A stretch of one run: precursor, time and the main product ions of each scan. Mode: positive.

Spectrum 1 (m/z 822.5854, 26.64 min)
650.4723, 100; 804.6158, 89; 772.5814, 55; 790.6488, 25; 754.5399, 16; 704.5771, 15; 183.9580, 14; 637.6077, 14; 786.6598, 14; 681.5427, 5; 805.5463, 4

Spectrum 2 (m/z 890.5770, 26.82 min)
746.5066, 100; 872.5684, 83; 754.5040, 58; 760.4882, 45; 716.4900, 31; 506.4080, 17; 705.6156, 17; 717.4685, 11; 728.4495, 10; 742.5107, 9; 803.6030, 8; 606.3820, 8; 854.5858, 7; 184.0311, 7; 688.5574, 7; 772.5808, 5; 790.5715, 5; 831.6528, 4

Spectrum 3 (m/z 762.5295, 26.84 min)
577.5501, 100; 183.9934, 13; 744.5669, 11; 621.5458, 6

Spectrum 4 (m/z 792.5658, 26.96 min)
607.6080, 100; 774.5701, 23; 606.5930, 18; 651.5206, 12; 605.6080, 11

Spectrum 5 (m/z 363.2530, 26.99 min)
247.0802, 100; 99.0701, 39; 148.9381, 23; 345.2679, 22; 265.1394, 11; 303.0973, 8; 307.1818, 7; 346.2196, 6; 318.2603, 4; 305.3045, 4

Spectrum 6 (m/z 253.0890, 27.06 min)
235.1559, 100; 210.9794, 81; 194.9966, 54; 193.0926, 17; 217.1141, 13; 123.0853, 9; 168.9229, 9; 179.1894, 7; 139.1270, 7; 236.0840, 6; 137.1201, 5; 151.1065, 5; 197.0107, 5; 153.1610, 4; 125.0943, 4

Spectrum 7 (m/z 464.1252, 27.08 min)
446.3590, 100; 447.1537, 74; 445.4038, 43; 419.2978, 33; 334.2309, 9; 404.3220, 8; 401.2747, 6; 418.4297, 5; 428.4040, 5; 403.4019, 4; 417.4352, 4

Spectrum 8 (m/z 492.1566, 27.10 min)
447.2902, 100; 474.3969, 19; 473.4950, 6; 429.2473, 5; 141.1607, 4

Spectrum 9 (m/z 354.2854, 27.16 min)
103.0254, 100; 175.0499, 75; 337.2170, 32; 266.9386, 22; 336.3760, 10; 309.2361, 4

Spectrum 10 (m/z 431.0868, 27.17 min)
361.0264, 100; 343.0159, 69; 98.9843, 43; 149.0450, 29; 431.0874, 19; 359.0287, 18; 360.0294, 18; 208.9530, 15; 341.0184, 14; 342.0185, 13; 311.2948, 12; 151.0417, 10; 210.9502, 8; 167.0555, 6

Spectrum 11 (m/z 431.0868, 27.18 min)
343.0001, 100; 342.0111, 18; 341.0039, 17; 320.8982, 15; 414.9609, 13; 318.8806, 8; 311.3143, 6

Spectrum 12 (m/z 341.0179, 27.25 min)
323.2126, 100; 281.2444, 63; 324.9597, 51; 299.2967, 46; 326.0688, 45; 322.3719, 26; 324.1291, 23; 305.1914, 21; 267.2701, 18; 285.2332, 17; 280.2145, 16; 282.9939, 16; 266.0524, 15; 193.1833, 15; 235.2146, 13; 296.2466, 12; 263.2477, 11; 265.0667, 10

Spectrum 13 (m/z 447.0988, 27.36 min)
431.0789, 100; 289.0513, 71; 141.0337, 57; 429.2500, 42; 307.1455, 33; 430.1287, 15; 149.0085, 8; 342.9901, 5; 387.2471, 5

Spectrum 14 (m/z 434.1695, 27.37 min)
237.0793, 100; 163.0605, 12; 98.9843, 10

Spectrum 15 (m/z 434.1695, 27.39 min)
385.0782, 100; 237.0493, 32; 417.1550, 28; 416.4945, 10; 385.7057, 5

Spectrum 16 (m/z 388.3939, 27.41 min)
388.3974, 100; 343.1433, 13; 325.2110, 8; 371.2666, 7; 370.3365, 6; 163.0249, 3; 307.1884, 1; 165.0147, 1; 297.3116, 1; 166.0700, 1; 353.2947, 1; 185.1704, 1; 311.0256, 1; 164.0012, 1

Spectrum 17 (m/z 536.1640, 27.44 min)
299.0619, 100; 281.0513, 84; 149.0449, 56; 415.0368, 47; 344.9764, 23; 359.0284, 14; 221.0843, 14; 223.0634, 12; 341.0178, 11; 167.0553, 10; 326.9656, 7; 239.0945, 6; 147.0656, 5; 225.0423, 5

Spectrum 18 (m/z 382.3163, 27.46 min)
103.0754, 100; 382.3144, 18; 100.1128, 7; 364.3325, 6; 262.2112, 4; 350.8278, 4; 146.0449, 4

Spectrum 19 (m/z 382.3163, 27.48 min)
103.0377, 100; 175.0326, 48; 337.1629, 28; 364.2227, 27; 365.3722, 9; 346.3276, 6; 322.2935, 4

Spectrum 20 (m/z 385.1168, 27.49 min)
163.0605, 100; 181.0712, 25; 324.3261, 23; 299.0620, 22; 281.0512, 17; 149.0449, 14; 233.1534, 5; 237.0790, 5

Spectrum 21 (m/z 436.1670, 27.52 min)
387.1032, 100; 391.2516, 76; 419.1733, 27; 418.4947, 20; 239.0294, 16; 237.0246, 11; 385.9440, 5; 417.4190, 5; 237.9716, 5

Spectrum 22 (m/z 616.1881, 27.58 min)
598.5332, 100; 607.2323, 95; 599.4911, 83; 553.5461, 44; 342.3837, 34; 341.3352, 34; 448.4070, 31; 556.4877, 24; 597.6167, 22; 571.5004, 21; 557.3565, 20; 422.9154, 19; 291.2219, 18; 517.3764, 17; 539.2944, 17; 572.5316, 16; 527.5764, 15; 477.2223, 14

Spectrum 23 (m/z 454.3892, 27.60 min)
134.9752, 100; 391.2686, 73; 409.3638, 38; 436.3727, 32; 437.2891, 19; 95.0567, 9; 341.0429, 5

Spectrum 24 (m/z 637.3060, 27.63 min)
581.2422, 100; 525.1791, 48; 393.0864, 21; 337.0234, 11; 637.3022, 9; 469.1167, 8; 184.0730, 5

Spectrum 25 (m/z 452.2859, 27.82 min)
407.2493, 100; 434.2438, 38; 435.2880, 20; 389.2270, 16; 394.2337, 6; 258.2306, 6; 392.2160, 5; 416.3524, 4; 406.4347, 4; 379.1029, 4

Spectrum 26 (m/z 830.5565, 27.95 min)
812.5577, 100; 794.6268, 20; 183.9570, 19; 780.6550, 18; 645.6066, 14; 650.4100, 11; 658.4442, 10; 680.4180, 10; 640.3977, 10; 496.4157, 9; 813.5619, 7; 689.6296, 6; 762.4681, 6; 478.4050, 5; 390.2299, 5; 798.4532, 5; 743.5682, 4

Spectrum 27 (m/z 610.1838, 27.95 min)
285.0097, 100; 355.0699, 79; 221.0842, 52; 149.0448, 51; 299.0618, 39; 281.0509, 35; 311.2947, 29; 400.9844, 29; 239.0948, 26; 266.9988, 18; 418.9954, 15; 344.9764, 15; 225.0428, 8; 167.0552, 7; 184.0732, 6; 415.0371, 6

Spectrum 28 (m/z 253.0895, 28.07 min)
235.1252, 100; 210.9403, 67; 194.9763, 52; 59.0832, 34; 217.2036, 19; 207.2049, 13; 193.0691, 13; 197.1214, 11; 137.0662, 8; 174.9994, 7; 225.2151, 7; 165.1466, 7; 236.0415, 7; 168.9756, 7; 177.0873, 6; 97.1327, 5; 123.1055, 4

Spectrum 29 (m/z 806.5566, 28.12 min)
662.4497, 100; 788.5488, 53; 706.4589, 52; 184.0093, 50; 621.5845, 30; 772.5831, 27; 676.5168, 27; 650.4657, 21; 719.5813, 18; 771.6902, 16; 688.4681, 12; 634.4746, 12; 665.5594, 9; 701.7957, 6; 616.4806, 4; 656.5005, 4; 694.4574, 4

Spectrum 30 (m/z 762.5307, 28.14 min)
577.5391, 100; 621.5154, 19; 183.9697, 13; 744.4912, 13

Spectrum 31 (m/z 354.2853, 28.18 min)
103.0229, 100; 175.0108, 68; 337.1747, 36; 266.9188, 12; 336.2372, 10; 309.0871, 6

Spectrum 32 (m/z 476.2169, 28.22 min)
458.2601, 100; 459.3784, 94; 371.1738, 81; 431.0652, 65; 413.2896, 61; 416.3490, 44; 395.2172, 27; 418.1066, 26; 346.2483, 21; 355.2754, 18; 123.0982, 16; 419.3388, 15; 400.3318, 13; 397.3672, 12; 440.4893, 12; 327.0153, 12; 341.2448, 11; 359.1430, 11

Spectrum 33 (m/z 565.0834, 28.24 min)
371.0986, 100; 460.1615, 27; 547.4039, 26; 459.3098, 13; 358.0905, 11; 546.5074, 11; 477.1599, 8; 505.4165, 6; 400.1170, 5; 507.3878, 5; 548.4580, 5

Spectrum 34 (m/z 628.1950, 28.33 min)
341.2909, 100; 371.1314, 77; 222.9921, 40; 593.0724, 35; 445.1572, 32; 342.3044, 23; 610.4653, 18; 355.0627, 17; 611.3209, 13; 269.2204, 9; 388.9811, 7; 609.5084, 6; 207.0173, 6; 583.3423, 4; 565.4880, 4

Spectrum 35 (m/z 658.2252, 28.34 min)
373.1143, 100; 371.0736, 53; 447.1086, 47; 372.1038, 39; 595.1617, 34; 357.0920, 34; 223.0073, 23; 355.0719, 21; 356.1748, 14; 225.0054, 14; 445.1310, 13; 446.1531, 13; 224.0045, 10; 206.9948, 8; 594.3516, 8; 209.0216, 5; 391.1723, 4; 431.1113, 4

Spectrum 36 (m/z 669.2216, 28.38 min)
651.4250, 100; 571.5666, 78; 484.4299, 45; 623.5477, 31; 605.5522, 29; 613.4015, 26; 611.3950, 26; 308.9765, 22; 588.6021, 21; 339.3582, 21; 597.9216, 20; 495.2936, 20; 587.5989, 20; 538.2797, 18; 609.0889, 17; 595.5469, 17; 633.3905, 15; 585.0970, 15

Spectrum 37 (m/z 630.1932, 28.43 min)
373.0959, 100; 595.2405, 67; 371.1068, 63; 372.1313, 44; 447.2740, 33; 612.8750, 33; 223.0812, 27; 224.0904, 18; 225.1211, 18; 594.5530, 16; 446.2010, 15; 357.1407, 13; 445.2319, 12; 611.9244, 12; 207.0268, 11; 355.1601, 10; 356.1108, 10; 241.1014, 8

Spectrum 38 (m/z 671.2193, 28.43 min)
573.5302, 100; 653.2955, 80; 307.2898, 32; 577.4236, 27; 541.4161, 26; 308.1680, 25; 607.8148, 24; 654.2497, 23; 551.6389, 23; 529.3184, 18; 554.3148, 18; 330.8386, 17; 425.1030, 16; 611.3336, 16; 478.3882, 16; 448.9805, 15; 629.8516, 15; 255.0874, 15

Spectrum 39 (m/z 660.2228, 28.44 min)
373.1178, 100; 375.1050, 65; 374.1066, 46; 597.1660, 45; 449.1752, 35; 447.1008, 35; 357.0819, 31; 225.0124, 28; 372.2058, 27; 371.1002, 22; 359.1473, 22; 448.2061, 21; 358.0853, 19; 223.0506, 15; 224.1102, 13; 356.1265, 10; 209.0492, 10; 355.1391, 9

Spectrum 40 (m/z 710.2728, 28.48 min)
692.4722, 100; 371.1622, 55; 647.5387, 38; 665.5712, 36; 651.5955, 33; 593.3367, 26; 652.6941, 26; 612.4772, 25; 569.5074, 23; 555.1754, 20; 693.5099, 19; 470.3379, 18; 682.3303, 15; 667.4795, 15; 445.1139, 14; 666.5012, 13; 525.5040, 13; 444.3069, 12

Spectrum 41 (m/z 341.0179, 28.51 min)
285.2743, 100; 324.9250, 60; 267.2392, 57; 323.3080, 37; 95.0699, 30; 109.0979, 28; 281.2429, 23; 123.0727, 20; 322.3229, 19; 299.1247, 17; 326.0481, 15; 137.1638, 15; 83.1042, 14; 111.1245, 14; 249.2616, 12; 125.0596, 8; 193.0769, 7; 85.0966, 7

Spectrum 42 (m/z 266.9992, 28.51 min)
266.9993, 100; 250.9672, 2; 169.0857, 1; 251.9765, 1; 249.1856, 1

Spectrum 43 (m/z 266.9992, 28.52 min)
249.1774, 100; 211.0202, 21; 169.0126, 17; 231.1064, 14; 207.1225, 9; 154.9955, 9; 193.1004, 8; 248.1754, 8; 221.0966, 7; 209.1105, 7; 123.0795, 7; 239.1172, 6; 151.0848, 5; 191.1871, 5; 205.1492, 5; 222.1815, 4; 223.1316, 4

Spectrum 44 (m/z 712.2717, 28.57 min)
694.3999, 100; 571.5634, 76; 373.0639, 30; 667.4697, 28; 631.8213, 26; 695.4984, 21; 613.8744, 20; 626.9641, 17; 539.1368, 16; 654.2441, 15; 652.7987, 14; 669.1721, 14; 648.9738, 13; 617.3072, 13; 685.5580, 12; 651.8939, 11; 192.0333, 11; 607.2457, 11

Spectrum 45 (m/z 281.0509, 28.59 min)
263.1655, 100; 239.0700, 32; 245.2317, 27; 223.1480, 14; 221.2445, 11; 169.1663, 11; 123.0634, 10; 105.0565, 9; 197.1976, 8; 193.1647, 7; 211.1860, 7; 264.1547, 7; 249.1782, 7; 207.1471, 7; 238.1013, 5; 163.1189, 4

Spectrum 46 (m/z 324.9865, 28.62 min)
307.2186, 100; 289.3069, 22; 306.2142, 21; 279.2490, 19; 280.2661, 14; 265.2328, 14; 267.1639, 12; 269.1716, 11; 283.1447, 9; 297.1320, 8; 151.1144, 6; 281.3265, 6; 123.0241, 6; 308.2940, 6; 177.0946, 5; 109.1179, 5; 197.0666, 5; 255.1526, 5

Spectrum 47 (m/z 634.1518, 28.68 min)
617.4327, 100; 616.5663, 64; 615.5370, 53

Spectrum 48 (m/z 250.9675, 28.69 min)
233.1783, 100; 175.0800, 42; 215.2446, 27; 191.2321, 23; 135.1726, 22; 205.1429, 19; 209.1971, 16; 123.0885, 15; 167.1102, 15; 155.0599, 12; 193.1771, 11; 177.2247, 10; 113.0313, 10; 210.0945, 9; 223.1635, 9; 153.1134, 8; 194.1651, 8; 159.0867, 7

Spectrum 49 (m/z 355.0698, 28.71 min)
267.9200, 100; 266.9326, 51; 311.1691, 10; 340.0675, 8; 339.1331, 7; 285.9531, 6; 338.3102, 5

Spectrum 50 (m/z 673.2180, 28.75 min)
655.5870, 100; 613.2492, 38; 654.6561, 28; 656.4552, 28; 637.8055, 22; 628.4800, 22; 615.4432, 22; 578.2155, 21; 613.9924, 20; 532.4470, 20; 638.5752, 19; 597.4797, 19; 531.5616, 16; 573.5010, 16; 599.2048, 16; 467.4433, 16; 474.5098, 15; 484.4124, 14

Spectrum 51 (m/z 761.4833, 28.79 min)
219.0834, 100; 744.4689, 30; 183.9673, 23; 688.3718, 15; 576.3816, 15; 743.4816, 13; 632.2882, 9; 203.0966, 8; 589.6218, 8; 687.6445, 6

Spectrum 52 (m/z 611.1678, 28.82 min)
357.0677, 100; 355.0697, 55; 356.0698, 34; 285.0095, 34; 221.0841, 30; 149.0448, 28; 287.0077, 27; 402.9832, 19; 299.0623, 16; 301.0597, 15; 281.0507, 14; 420.9923, 13; 223.0802, 13; 239.0945, 13; 286.0094, 12; 222.0839, 11; 283.0494, 11; 417.0316, 9

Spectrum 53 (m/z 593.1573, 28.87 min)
355.0742, 100; 575.4530, 67; 574.5991, 33; 584.9156, 25; 535.4429, 23; 548.4426, 18; 195.0842, 11; 549.1567, 10; 576.4441, 10; 295.2257, 10; 534.4694, 9; 371.1602, 9; 532.2382, 8; 577.4631, 8; 547.5097, 8; 399.2708, 8; 355.8678, 8; 584.2230, 7

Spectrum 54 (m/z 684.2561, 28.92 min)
359.0284, 100; 341.0178, 74; 355.0699, 65; 221.0841, 42; 429.0887, 36; 225.0428, 32; 149.0449, 28; 285.0095, 26; 299.0617, 18; 239.0945, 17; 400.9852, 12; 281.0507, 11; 184.0732, 9; 167.0556, 7; 223.0634, 6; 415.0353, 6; 475.0012, 5; 418.9953, 5

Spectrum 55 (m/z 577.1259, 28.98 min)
559.5225, 100; 355.1622, 63; 415.1027, 51; 221.1561, 47; 489.1620, 44; 281.1328, 40; 560.4933, 32; 558.6315, 21; 517.4870, 21; 516.7576, 18; 265.3018, 16; 532.4326, 15; 341.3785, 12; 531.5989, 12; 541.3594, 11; 501.5535, 11; 503.4473, 11; 237.1457, 11

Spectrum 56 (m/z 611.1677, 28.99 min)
356.0701, 100; 355.0698, 67; 221.0841, 32; 285.0100, 26; 149.0449, 21; 286.0103, 18; 299.0620, 18; 222.0840, 16; 239.0947, 13; 300.0633, 13; 401.9841, 11; 281.0515, 11; 282.0509, 10; 416.0392, 8; 400.9854, 6; 419.9956, 6; 240.0954, 5; 345.9782, 5

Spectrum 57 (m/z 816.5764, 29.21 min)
631.6079, 100; 798.5922, 92; 716.5074, 75; 676.5029, 53; 184.0193, 20; 780.6562, 11; 675.6226, 6; 630.5952, 6; 629.6194, 5; 799.7457, 4

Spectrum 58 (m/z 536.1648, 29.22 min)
299.0621, 100; 281.0515, 87; 149.0450, 74; 344.9766, 37; 415.0373, 16; 167.0555, 15; 221.0845, 14; 359.0289, 14; 326.9661, 12; 341.0184, 9; 225.0430, 9; 223.0636, 8; 147.0659, 6; 239.0948, 6

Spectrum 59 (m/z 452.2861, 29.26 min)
407.1473, 100; 434.3532, 47; 435.3504, 28; 389.1901, 12; 394.2966, 7; 416.3758, 6; 373.3349, 5; 239.1689, 5; 408.0932, 5; 411.2557, 4

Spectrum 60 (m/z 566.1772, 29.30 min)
521.1367, 100; 298.8913, 28; 281.0276, 25; 548.3065, 24; 503.2326, 19; 297.0415, 19; 223.0674, 16; 461.1517, 14; 371.0577, 11; 372.0407, 11; 549.5844, 5; 519.7747, 4; 506.3759, 4

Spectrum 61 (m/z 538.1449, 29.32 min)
521.1083, 100; 505.1176, 32; 283.0826, 10; 493.3642, 10; 281.0867, 7; 519.7815, 5; 475.4336, 4; 281.9984, 4

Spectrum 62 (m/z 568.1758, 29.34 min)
523.2076, 100; 550.3521, 52; 505.3996, 48; 463.3325, 28; 551.4415, 26; 298.9244, 17; 283.0082, 13; 521.9236, 12; 510.2787, 10; 297.0795, 9; 481.2633, 8; 508.3696, 8; 301.0288, 8; 487.4100, 7; 225.0118, 7; 282.0163, 7; 479.3592, 6; 280.9630, 5

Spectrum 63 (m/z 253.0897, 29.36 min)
235.1506, 100; 211.0432, 87; 194.9799, 72; 193.0735, 22; 169.0177, 18; 217.1834, 18; 207.1857, 14; 197.0411, 9; 137.0820, 8; 236.0498, 6; 211.8856, 6; 175.0794, 5; 123.1153, 4; 225.2234, 4

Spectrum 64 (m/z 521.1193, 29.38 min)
503.3078, 100; 280.9680, 97; 374.0507, 88; 223.0380, 49; 416.0545, 43; 475.3429, 35; 502.3926, 30; 476.2767, 28; 415.1466, 28; 298.9182, 28; 297.0711, 27; 463.2944, 27; 504.2890, 25; 505.1973, 20; 417.1437, 19; 461.1827, 19; 342.0558, 16; 373.0940, 13

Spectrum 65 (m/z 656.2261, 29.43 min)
371.0698, 100; 445.1233, 38; 355.0904, 29; 223.0600, 27; 593.1805, 21; 206.9856, 8; 371.6901, 6; 297.1055, 4

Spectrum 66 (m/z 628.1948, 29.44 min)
341.2572, 100; 371.0474, 63; 342.3439, 27; 223.0249, 24; 593.0468, 21; 445.1600, 18; 355.0695, 15; 610.4604, 14; 611.3884, 10; 565.5087, 9; 609.3936, 5; 547.4962, 5; 207.0224, 5; 564.5800, 4

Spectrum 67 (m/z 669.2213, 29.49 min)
571.4153, 100; 651.4504, 61; 650.5735, 47; 611.4086, 39; 484.4288, 35; 534.6776, 23; 606.5313, 20; 588.6777, 20; 311.3236, 20; 624.5247, 18; 652.4174, 18; 605.6384, 16; 478.9848, 16; 566.9787, 15; 401.2069, 15; 483.4003, 14; 633.1398, 14; 539.3784, 14

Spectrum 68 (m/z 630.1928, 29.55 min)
612.4846, 100; 373.0810, 46; 613.4670, 44; 573.2589, 43; 420.3280, 40; 595.3403, 40; 341.3365, 38; 371.0741, 26; 574.3609, 24; 611.4111, 24; 345.3230, 21; 570.4423, 19; 447.1108, 17; 267.1916, 17; 392.3265, 15; 343.3607, 15; 225.0866, 14; 571.4891, 14

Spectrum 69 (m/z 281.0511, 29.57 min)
263.1772, 100; 245.2260, 20; 223.0243, 11; 207.0754, 8; 221.1137, 8; 264.1358, 8; 239.1433, 7; 105.0047, 7; 123.0932, 6; 219.9956, 5; 167.0391, 5; 237.2498, 5; 235.2037, 5; 183.1428, 4; 113.0922, 4

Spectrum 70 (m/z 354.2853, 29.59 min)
103.0762, 100; 175.0704, 73; 337.2153, 36; 336.2234, 9; 266.9635, 8

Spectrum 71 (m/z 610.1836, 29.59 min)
355.0699, 100; 285.0098, 28; 221.0843, 27; 299.0617, 17; 149.0449, 15; 281.0514, 15; 239.0950, 14; 400.9849, 12; 415.0364, 9; 266.9992, 6; 418.9957, 6; 344.9762, 5

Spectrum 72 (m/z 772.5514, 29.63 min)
754.5291, 100; 631.5037, 21; 183.9378, 7; 755.5468, 7; 364.2365, 5; 713.4512, 5; 736.5638, 4; 532.3036, 4

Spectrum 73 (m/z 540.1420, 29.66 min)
523.3713, 100; 522.6408, 62; 477.4872, 61; 495.3242, 50; 507.0723, 37; 521.4991, 19; 459.4376, 16; 482.2655, 10; 435.4065, 9; 505.5287, 8; 481.5769, 8; 480.4207, 7; 504.4117, 7; 327.3135, 7; 493.8975, 6; 437.3801, 5; 283.0771, 5; 449.4135, 5

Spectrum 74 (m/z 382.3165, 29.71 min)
103.0317, 100; 175.0553, 51; 364.2822, 35; 337.1183, 30; 323.2712, 11; 365.1783, 9; 322.3307, 5; 324.2661, 4

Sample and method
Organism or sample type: Mus musculus
Mass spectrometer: LTQ Orbitrap Velos Pro
Time: 1 days
Material: lung
Method: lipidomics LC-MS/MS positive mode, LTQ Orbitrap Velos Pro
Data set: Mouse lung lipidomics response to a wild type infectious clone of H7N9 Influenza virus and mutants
